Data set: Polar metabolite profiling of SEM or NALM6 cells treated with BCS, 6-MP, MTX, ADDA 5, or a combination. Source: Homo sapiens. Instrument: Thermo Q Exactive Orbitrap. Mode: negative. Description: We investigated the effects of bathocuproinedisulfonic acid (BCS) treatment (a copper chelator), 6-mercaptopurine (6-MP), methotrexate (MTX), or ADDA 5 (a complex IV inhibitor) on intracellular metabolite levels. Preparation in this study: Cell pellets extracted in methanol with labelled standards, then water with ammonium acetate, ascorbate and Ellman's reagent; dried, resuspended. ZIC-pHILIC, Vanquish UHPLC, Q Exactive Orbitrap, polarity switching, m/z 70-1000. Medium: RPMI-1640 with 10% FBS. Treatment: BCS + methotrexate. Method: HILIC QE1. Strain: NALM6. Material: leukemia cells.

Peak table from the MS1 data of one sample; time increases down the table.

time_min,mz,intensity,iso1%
9.02,313.045,9.8e5,-
9.02,302.534,7.8e5,-
9.02,613.141,6.5e5,34
9.02,584.124,5.8e5,-
9.02,322.981,5.6e5,-
9.02,453.089,4.8e5,-
9.02,198.004,4.7e5,-
9.02,350.976,4.6e5,-
9.02,157.123,3.9e5,-
9.02,292.068,3.8e5,-
9.02,260.993,3.5e5,-
9.02,189.005,3.4e5,-
9.04,426.023,5.4e6,-
9.04,385.063,1.9e6,16
9.04,341.073,1.5e6,-
9.04,281.028,1.3e6,-
9.04,258.039,1.2e6,-
9.04,361.039,9.3e5,-
9.04,379.029,8.3e5,-
9.04,335.017,7.7e5,-
9.04,259.985,7.5e5,-
9.04,321.047,7.0e5,-
9.04,306.986,6.6e6,14
9.04,277.944,6.1e6,-
9.04,89.025,5.6e6,-
9.04,425.004,4.2e6,18
9.04,367.052,4.0e6,-
9.04,363.034,3.9e6,-
9.04,361.019,3.2e6,13
9.04,119.035,3.1e6,-
9.04,420.072,2.4e6,24
9.04,443.014,2.2e6,19
9.04,381.982,1.9e6,19
9.04,503.056,1.9e6,-
9.04,381.045,1.8e6,-
9.04,302.052,1.7e6,17
9.04,277.057,1.6e6,9
9.04,274.057,1.6e6,22
9.04,502.982,1.4e6,23
9.04,339.058,1.3e6,13
9.04,217.016,1.3e6,-
9.04,147.035,1.3e6,-
9.04,275.041,1.2e6,-
9.04,102.028,9.6e5,-
9.04,118.023,9.5e5,-
9.04,168.991,9.2e5,-
9.04,251.018,8.7e5,-
9.04,475.067,8.6e5,-
9.04,133.014,7.5e5,-
9.04,319.048,7.2e5,-
9.04,303.036,6.5e5,-
9.04,291.084,6.2e5,-
9.04,276.988,6.2e5,-
9.04,253.050,6.0e5,-
9.04,364.057,5.6e5,-
9.04,217.036,5.5e5,-
9.04,128.007,4.9e5,-
9.04,208.046,4.7e5,-
9.04,103.040,4.4e5,-
9.04,212.075,4.3e5,-
9.04,605.004,4.2e5,-
9.04,230.067,4.1e5,-
9.04,156.030,3.8e5,-
9.04,258.062,3.7e5,-
9.04,397.043,3.6e5,-
9.04,381.015,3.6e5,-
9.04,261.062,3.4e5,-
9.04,291.073,3.4e5,-
9.12,339.960,6.3e6,-
9.12,257.982,4.0e6,-
9.12,395.969,4.0e6,-
9.12,425.004,3.2e6,-
9.12,423.040,2.8e6,-
9.12,443.014,2.7e6,-
9.12,599.021,2.7e6,23
9.12,617.031,2.2e6,24
9.12,363.034,2.0e6,-
9.12,341.073,2.0e6,-
9.12,385.063,1.9e6,-
9.12,281.028,1.8e6,-
9.12,343.029,1.7e6,-
9.12,441.051,1.6e6,-
9.12,147.024,1.6e6,-
9.12,405.030,1.5e6,-
9.12,361.040,1.5e6,26
9.12,193.035,1.4e6,-
9.12,382.966,1.4e6,-
9.12,277.057,1.4e6,-
9.12,129.030,1.1e6,-
9.12,520.992,1.1e6,-
9.12,601.072,8.1e5,-
9.12,321.047,6.9e5,-
9.12,635.042,6.5e5,-
9.12,583.061,5.2e5,-
9.12,465.089,5.1e5,-
9.12,276.073,4.9e5,-
9.12,263.018,4.8e5,-
9.12,566.114,4.8e5,-
9.12,231.051,4.8e5,-
9.12,461.025,4.7e5,-
9.12,317.050,4.6e5,-
9.12,428.029,4.5e5,-
9.12,406.994,4.0e5,-
9.12,407.084,3.8e5,-
9.12,301.018,3.7e5,-
9.12,439.014,3.5e5,-
9.12,222.041,3.4e5,-
9.15,146.022,4.2e6,-
9.18,382.063,5.2e5,-
9.18,338.074,4.4e5,-
9.20,71.014,5.9e6,-
9.20,130.999,3.5e6,-
9.20,73.030,2.0e6,-
9.20,86.001,1.9e6,-
9.20,174.013,5.0e5,-
9.23,129.009,3.9e5,-
9.23,91.728,3.8e5,-
9.26,84.009,4.4e5,-
9.28,406.032,5.0e6,-
9.28,306.986,4.5e6,-
9.28,347.041,4.4e6,10
9.28,424.043,3.3e6,-
9.28,147.036,2.6e6,-
9.28,129.024,2.5e6,-
9.28,425.005,2.1e6,-
9.28,339.960,2.0e6,-
9.28,341.975,1.8e6,-
9.28,294.084,1.5e6,14
9.28,440.999,1.3e6,20
9.28,366.068,1.2e6,15
9.28,539.068,1.1e6,23
9.28,228.997,1.1e6,-
9.28,504.010,1.0e6,6
9.28,140.035,1.0e6,-
9.28,155.993,9.4e5,-
9.28,87.012,8.9e5,-
9.28,141.019,8.0e5,-
9.28,129.013,7.9e5,-
9.28,421.025,6.8e5,-
9.28,277.018,6.7e5,4
9.28,321.047,6.7e5,-
9.28,557.079,6.4e5,-
9.28,422.988,6.0e5,-
9.28,615.015,5.4e5,29
9.28,337.042,5.2e5,-
9.28,555.063,5.0e5,-
9.28,365.054,4.6e5,-
9.28,421.073,4.2e5,-
9.28,191.035,4.1e5,-
9.28,633.027,3.7e5,-
9.28,335.063,3.6e5,-
9.28,520.005,3.5e5,-
9.31,100.041,3.7e6,-
9.31,161.009,1.4e6,-
9.31,184.025,1.4e6,-
9.31,72.993,1.2e6,-
9.31,102.028,1.1e6,-
9.31,183.007,1.1e6,-
9.31,191.029,1.1e6,-
9.31,166.015,1.1e6,-
9.31,116.035,8.6e5,-
9.31,207.051,8.0e5,-
9.31,129.038,6.4e5,-
9.31,172.025,6.2e5,-
9.31,76.970,5.5e5,-
9.31,95.980,4.7e5,-
9.31,147.039,4.6e5,-
9.31,130.015,3.9e5,-
9.31,94.030,3.4e5,-
9.34,415.037,3.5e6,14
9.34,399.042,2.9e6,14
9.34,118.999,1.7e6,-
9.34,417.053,1.5e6,14
9.34,129.025,1.2e6,-
9.34,76.012,1.1e6,-
9.34,116.983,8.9e5,-
9.36,144.007,2.2e6,-
9.36,174.017,1.7e6,-
9.36,128.012,1.1e6,-
9.36,99.033,6.7e5,-
9.36,129.026,3.5e5,-
9.42,229.012,9.2e5,2
9.42,98.025,7.4e5,-
9.42,437.019,6.0e5,-
9.42,288.997,5.9e5,-
9.42,98.967,4.7e5,-
9.42,83.025,4.5e5,-
9.45,96.970,6.4e6,-
9.47,129.015,4.0e5,-
9.50,391.033,6.0e6,16
9.50,406.032,4.2e6,-
9.50,422.027,3.7e6,-
9.50,110.025,3.3e6,-
9.50,424.043,2.6e6,-
9.50,333.060,2.4e6,11
9.50,408.032,2.4e6,-
9.50,390.037,1.8e6,-
9.50,482.083,1.3e6,16
9.50,229.012,1.1e6,-
9.50,255.233,1.1e6,20
